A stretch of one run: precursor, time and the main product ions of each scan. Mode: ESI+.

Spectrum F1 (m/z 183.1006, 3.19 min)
large (> 20 %): 99.0438 155.1066 165.0910 183.1026 | small (≤ 20 %): 71.0490 93.0696 95.0487 95.0853 97.0646 98.9840 105.0333 109.0646 109.1009 119.0855 123.0804 124.0755 125.0596 127.0154 127.0752 137.0598 137.0960 141.0910 147.0804 151.0391 155.0468 155.0857 165.0556 166.0862

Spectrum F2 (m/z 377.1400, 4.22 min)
large (> 20 %): 377.1397 | small (≤ 20 %): 241.1232 243.0867 267.1004 269.1176 271.1336 285.1103 299.1296 303.1282 313.1104 313.1452 315.1274 317.0753 317.1075 317.1426 319.1353 331.0879 331.1240 331.1603 333.1403 341.1090 341.1434 345.1117 345.1428 349.1395 359.1180 359.1637 360.1446

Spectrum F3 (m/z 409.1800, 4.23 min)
large (> 20 %): 345.1379 349.1422 363.1115 363.1554 373.1360 391.0533 391.1025 391.1544 391.1829 | small (≤ 20 %): 229.0853 241.1208 287.1286 299.1269 302.1389 303.1240 327.1247 331.1229 345.0965 346.1293 347.1092 347.1519 359.1237 364.1369 365.1659 374.1223 377.1355 377.1712 392.1336

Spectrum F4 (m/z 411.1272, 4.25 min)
large (> 20 %): 162.1123 290.1595 331.1186 348.1448 349.1243 352.1400 377.1245 394.1468 | small (≤ 20 %): 201.9999 287.1287 303.1245 313.1084 316.1208 330.1346 331.1539 334.1291 335.1129 348.1104 359.1133 359.1502 366.1206 366.1535 376.1385 377.1614 380.1349 394.1127 394.1850 395.1325

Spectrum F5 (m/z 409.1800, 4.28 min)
large (> 20 %): 299.1269 331.1277 345.1374 363.1516 373.1364 391.0542 391.1067 391.1479 391.1919 392.1306 | small (≤ 20 %): 227.1076 257.1183 271.0947 275.1286 281.1172 285.1131 299.0908 303.1283 313.1096 327.0880 327.1224 345.1008 347.1522 349.1366 363.1115 364.1392 365.1221 377.1328

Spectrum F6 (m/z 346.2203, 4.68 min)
large (> 20 %): 346.2237 | small (≤ 20 %): 60.0441 93.0697 102.0546 120.0653 133.1010 147.1167 159.1167 207.1379 217.1580 219.1379 245.1531 263.1634 265.1065 266.2122 282.0516 283.1179 284.2218 292.1884 293.1020 300.0623 300.1250 302.2334 310.2007 311.1129 328.0558 328.1190 328.2115

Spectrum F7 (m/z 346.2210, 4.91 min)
large (> 20 %): 328.2115 346.2259 | small (≤ 20 %): 60.0441 102.0546 120.0653 124.0756 133.1008 143.0692 145.1015 147.1165 149.1317 159.1167 199.1473 219.1373 245.1534 263.1635 265.1061 266.2113 283.1183 284.2212 292.1898 293.1005 300.1263 310.1996 311.1110 328.1207 328.1615 329.1214

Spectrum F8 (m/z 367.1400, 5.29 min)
large (> 20 %): 322.1391 349.1360 367.1382 | small (≤ 20 %): 147.0800 168.0655 179.0701 188.0811 215.1068 229.1217 243.1013 245.0817 245.1170 257.1152 259.1326 261.1094 275.1254 281.2013 285.1108 289.1070 303.1192 305.1388 307.1154 317.1121 321.1380 331.1219 335.1222 335.1574 349.1748

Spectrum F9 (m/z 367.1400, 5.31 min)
large (> 20 %): 322.1393 | small (≤ 20 %): 166.0855 201.0920 217.1230 229.0873 233.1185 239.1077 243.1001 257.1150 259.1337 261.1136 275.1253 281.2007 285.1120 287.1295 289.1107 303.1257 303.1604 304.1226 307.1249 317.1130 321.1400 331.1236 331.1599 335.1235 349.1377 349.1776 350.1295

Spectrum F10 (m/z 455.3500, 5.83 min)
large (> 20 %): 437.3378 455.3482 | small (≤ 20 %): 209.1644 210.1676 211.1705 229.1622 230.1639 322.2465 323.2502 324.2543 341.2589 342.2651 435.3305

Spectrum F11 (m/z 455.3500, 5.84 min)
large (> 20 %): 437.3378 455.3484 | small (≤ 20 %): 114.0909 209.1644 210.1675 211.1706 229.1626 322.2462 323.2506 324.2542 341.2563 342.2644 435.3315

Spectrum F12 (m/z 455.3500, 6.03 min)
large (> 20 %): 437.3372 455.3479 | small (≤ 20 %): 209.1649 210.1675 211.1703 229.1616 230.1638 322.2462 323.2507 324.2539 341.2564 342.2645 435.3331

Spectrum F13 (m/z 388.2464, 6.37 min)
large (> 20 %): 388.2451 | small (≤ 20 %): 326.2832 370.2734

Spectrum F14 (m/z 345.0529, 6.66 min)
large (> 20 %): 300.2315 313.0279 345.0553 | small (≤ 20 %): 84.0802 153.0391 177.1503 202.1586 229.1199 229.1820 233.0528 255.1376 256.0062 257.1151 268.0654 271.1303 281.1249 285.1469 299.1287 299.1644 301.2346 313.1534 327.0919 327.1263 327.1576

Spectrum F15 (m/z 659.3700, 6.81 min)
large (> 20 %): 658.3681 659.3705

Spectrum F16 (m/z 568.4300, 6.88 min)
large (> 20 %): 550.4218 568.4321 | small (≤ 20 %): 114.0913 209.1644 210.1677 211.1706 228.1599 229.1627 322.2465 323.2511 324.2550 340.2799 342.2491 343.2490 435.3338 436.3349 437.3384 454.3453 455.3483 548.4194

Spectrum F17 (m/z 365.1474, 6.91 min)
large (> 20 %): 127.0151 155.0464 183.0775 347.1521 | small (≤ 20 %): 98.9837 123.0806 159.0807 201.1281 215.1069 219.1010 227.1078 229.1225 245.1161 255.1385 257.1536 259.0977 259.1302 273.1469 283.1325 287.1257 301.1447 305.1370 319.1190 319.1559 329.1393 333.1417 347.1129 347.1899

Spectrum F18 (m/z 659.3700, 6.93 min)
large (> 20 %): 659.3711 | small (≤ 20 %): 183.0405

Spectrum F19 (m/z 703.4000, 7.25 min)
large (> 20 %): 703.3975 | small (≤ 20 %): 57.0503 258.8735 419.3980 485.5354 520.9019 655.5435

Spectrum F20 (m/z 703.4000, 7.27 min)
large (> 20 %): 702.3948 703.3975

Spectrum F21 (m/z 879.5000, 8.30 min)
large (> 20 %): 879.5019 | small (≤ 20 %): 80.8770 88.8661 97.0784 124.1251 366.3888 404.7492 428.6931 455.0759 566.4180 618.9649 658.7314 823.6595

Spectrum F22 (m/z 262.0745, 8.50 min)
large (> 20 %): 262.0755 | small (≤ 20 %): 188.0699 202.0862 216.1009 230.0820 234.0805 234.1149 242.0718 244.0959 244.1306

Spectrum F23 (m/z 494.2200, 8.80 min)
large (> 20 %): 370.2136 372.2112 458.2033 476.2137 494.2235 | small (≤ 20 %): 124.0757 142.0860 352.2029 354.2005 420.2290 422.2264 440.1920 443.3295 461.3394 462.3419 475.2203

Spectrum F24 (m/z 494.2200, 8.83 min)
large (> 20 %): 370.2136 372.2112 458.2036 476.2140 494.2228 | small (≤ 20 %): 89.0591 124.0749 142.0860 352.2032 354.2000 371.2188 404.2159 420.2307 422.2283 440.1923 443.3296 444.3330 461.3404 462.3447 475.2203

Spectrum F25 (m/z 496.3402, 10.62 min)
large (> 20 %): 182.1537 | small (≤ 20 %): 104.1067 496.3393

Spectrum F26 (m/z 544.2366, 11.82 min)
large (> 20 %): 59.0491 84.0806 89.0596 99.9848 104.1068 111.1145 117.0542 117.0905 131.0692 139.0331 184.0733 193.0495 207.1005 257.7895 287.9386 302.3237 335.7740 360.1392 446.3296 476.0647 488.0986 526.3110 526.7297

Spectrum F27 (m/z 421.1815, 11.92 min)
large (> 20 %): 305.1007 421.1851 | small (≤ 20 %): 139.0741 149.0231 193.0503 207.0650 305.0649 306.1040 403.1767

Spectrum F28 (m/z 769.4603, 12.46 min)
large (> 20 %): 709.4414 769.4622 | small (≤ 20 %): 65.0868 75.8904 104.1060 130.8701 135.0793 161.0959 173.0977 181.0081 225.1431 342.1347 343.3233 357.1123 370.8533 387.2574 444.1143 652.4508 657.6175 673.4216 691.4310 710.4404 751.4488

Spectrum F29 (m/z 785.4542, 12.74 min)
large (> 20 %): 689.4207 707.4235 725.4360 785.4614 | small (≤ 20 %): 63.9079 65.9746 76.0083 79.0682 89.0588 124.9129 133.0845 163.0535 184.0719 234.1121 580.2857 607.1402 723.3459 729.7894 734.2711 767.4409

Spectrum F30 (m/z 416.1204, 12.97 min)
large (> 20 %): 324.0923 359.0274 398.1109 | small (≤ 20 %): 91.0569 250.0738 342.9962 416.1238

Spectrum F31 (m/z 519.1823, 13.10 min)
large (> 20 %): 149.0230 189.0542 193.0491 255.0834 309.1324 341.0646 385.0907 403.0993 443.1324 519.1812 | small (≤ 20 %): 59.0491 138.9998 157.0829 171.0436 173.0924 207.0645 233.0805 255.0469 287.0896 295.1173 305.0987 353.1559 403.1711 421.1827 446.2782 447.2917 500.2973

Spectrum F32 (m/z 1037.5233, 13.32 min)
large (> 20 %): 611.3889 743.4314 905.4819 | small (≤ 20 %): 323.1242 483.1922 567.3975 593.3775 667.3565 872.6661 875.4767 955.8218 1037.5219

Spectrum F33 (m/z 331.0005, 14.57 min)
large (> 20 %): 98.9839 | small (≤ 20 %): 100.9881 116.9945 140.0107 174.9920 176.9889

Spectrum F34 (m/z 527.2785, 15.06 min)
large (> 20 %): 509.2852 527.2819 | small (≤ 20 %): 98.0960 99.0999 112.1124 121.1011 133.1009 145.1024 150.1279 187.1131 210.1496 211.1522 255.1746 256.1793 282.1953 299.2008 300.2029 308.1245 309.1278 314.2220 389.1952 392.3002 393.2982 411.3077 429.3178 447.3290 491.2734 508.2844

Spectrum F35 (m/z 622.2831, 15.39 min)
large (> 20 %): 53.0369 84.0438 93.1059 104.1068 115.8916 125.8518 146.8522 149.0224 165.9138 166.0863 184.0730 187.0955 207.0633 215.1275 229.2549 235.2587 238.9637 271.0783 291.0114 335.7763 385.8282 503.4427 569.7144 606.6913

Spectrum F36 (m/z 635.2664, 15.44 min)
large (> 20 %): 149.0230 189.0542 193.0490 207.0646 255.0846 295.1168 323.1480 341.0642 385.0909 443.1327 635.2626 | small (≤ 20 %): 171.0437 233.0802 247.0960 251.0911 265.1065 309.1322 353.1555 355.0799 399.1061 403.0998 403.1718 421.1833 457.1502 471.1617 501.1751 519.1820 559.2103

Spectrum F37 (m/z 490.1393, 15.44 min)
large (> 20 %): 344.9756 398.1112 472.1298 | small (≤ 20 %): 91.0570 250.0740 324.0926 382.0802 415.0358 431.0304 458.0780

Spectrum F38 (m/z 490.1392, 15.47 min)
large (> 20 %): 398.1111 472.1299 | small (≤ 20 %): 91.0569 250.0740 324.0926 344.9756 382.0795 415.0351 431.0302 458.0787

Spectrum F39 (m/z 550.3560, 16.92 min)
large (> 20 %): 427.1378 | small (≤ 20 %): 132.9438 149.0238 156.0655 174.0355 191.1428 193.0502 193.9269 196.7736 217.0867 235.0968 293.1163 328.1908 329.1724 333.1729 334.2021 345.1664 346.2002 362.0529 364.2130 383.1142 388.2373 401.1218 469.9867 471.9796 486.2109 498.3834 499.3067

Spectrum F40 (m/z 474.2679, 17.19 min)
large (> 20 %): 193.0494 237.0754 | small (≤ 20 %): 149.0230 163.0389 253.0706 279.0857 296.1131 297.0978 325.1272 326.0902

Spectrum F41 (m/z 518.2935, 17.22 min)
large (> 20 %): 193.0492 279.0860 323.1117 | small (≤ 20 %): 57.9094 58.9862 72.9086 73.0283 81.0623 83.0856 85.9598 103.0075 109.1007 149.0230 196.1334 219.0299 237.0758 253.0717 255.0863 265.0699 281.1023 340.1385

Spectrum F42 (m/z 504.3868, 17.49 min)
large (> 20 %): 504.3883 | small (≤ 20 %): 313.2732 341.2671 413.2889

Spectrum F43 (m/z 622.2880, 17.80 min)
large (> 20 %): 524.3128 622.2892 | small (≤ 20 %): 156.1017 432.2654 450.2757 488.2902 506.3024 530.2417 586.2675 604.2784

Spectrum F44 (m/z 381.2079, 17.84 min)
large (> 20 %): 93.0692 105.0695 109.1008 119.0849 121.0643 131.0524 131.0855 133.0651 133.1012 145.1010 147.0806 157.1004 159.1169 171.1168 173.1325 349.2385 363.1955 363.2333 381.2084 | small (≤ 20 %): 81.0697 91.0544 121.1011 123.0804 135.0803 143.0860 197.1333 199.1488 283.1701

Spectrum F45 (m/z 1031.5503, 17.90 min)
large (> 20 %): 1013.5381 1031.5518 | small (≤ 20 %): 57.0187 62.8982 68.8982 94.0873 106.1335 123.0863 219.8279 430.7795 433.4077 441.1210 450.1740 467.2276 537.6196 544.2170 606.8121 789.4343 893.7711 893.9455 995.5331

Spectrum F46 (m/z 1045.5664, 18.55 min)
large (> 20 %): 1013.5414 | small (≤ 20 %): 105.0869 118.1218 221.0786 232.1795 232.2461 329.8187 339.2138 341.6916 417.7414 418.8975 465.0380 771.4209 846.7138 995.5261 1045.5656

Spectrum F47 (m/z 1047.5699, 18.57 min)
large (> 20 %): 1015.5499 | small (≤ 20 %): 52.9150 53.0171 80.9678 157.7988 200.8537 354.3210 416.4576 493.5186 566.6296 578.3930 581.5089 626.2479 693.3633 725.7930 767.6561 997.5320 1008.6581 1032.9862 1047.5737

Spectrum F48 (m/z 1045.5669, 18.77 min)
large (> 20 %): 1013.5421 1045.5646 | small (≤ 20 %): 167.0555 172.1506 194.7886 401.0944 638.3228 671.7849 771.4195 783.2010 802.7144 878.5857 881.7271 977.5156 995.5216

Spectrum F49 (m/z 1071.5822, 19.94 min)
large (> 20 %): 1071.5835 | small (≤ 20 %): 53.9913 57.9256 98.9053 104.8938 110.0526 140.0080 216.0390 217.7493 230.0906 241.7799 305.1361 349.0026 389.4652 405.1884 405.2265 407.2052 414.4335 464.1337 615.8011 689.3545 762.0356 789.4284 790.4464 826.8864 905.0656 980.1054 1053.5758

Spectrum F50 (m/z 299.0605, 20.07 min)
large (> 20 %): 50.9509 51.9913 63.0024 70.9394 98.9278 104.9890 115.9455 120.8926 134.0111 170.8595 226.9371 233.0813 254.0562 281.1910 285.0269

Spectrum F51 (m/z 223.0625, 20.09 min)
large (> 20 %): 223.0642 | small (≤ 20 %): 62.0727 73.8970 75.8822 80.0113 87.0577 91.0574 95.0254 97.8824 134.9664 142.9561 149.0223 163.1106 168.9287 172.9534 177.1282 181.1005 194.1081 195.1166 203.0492 205.1220 207.0311 208.8651 217.0637

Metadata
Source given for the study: environmental samples
Instrument: LTQ Orbitrap Elite
Extract: solid phase extraction, PPL 200 mg
Material: bulk seawater dissolved organic matter
Study: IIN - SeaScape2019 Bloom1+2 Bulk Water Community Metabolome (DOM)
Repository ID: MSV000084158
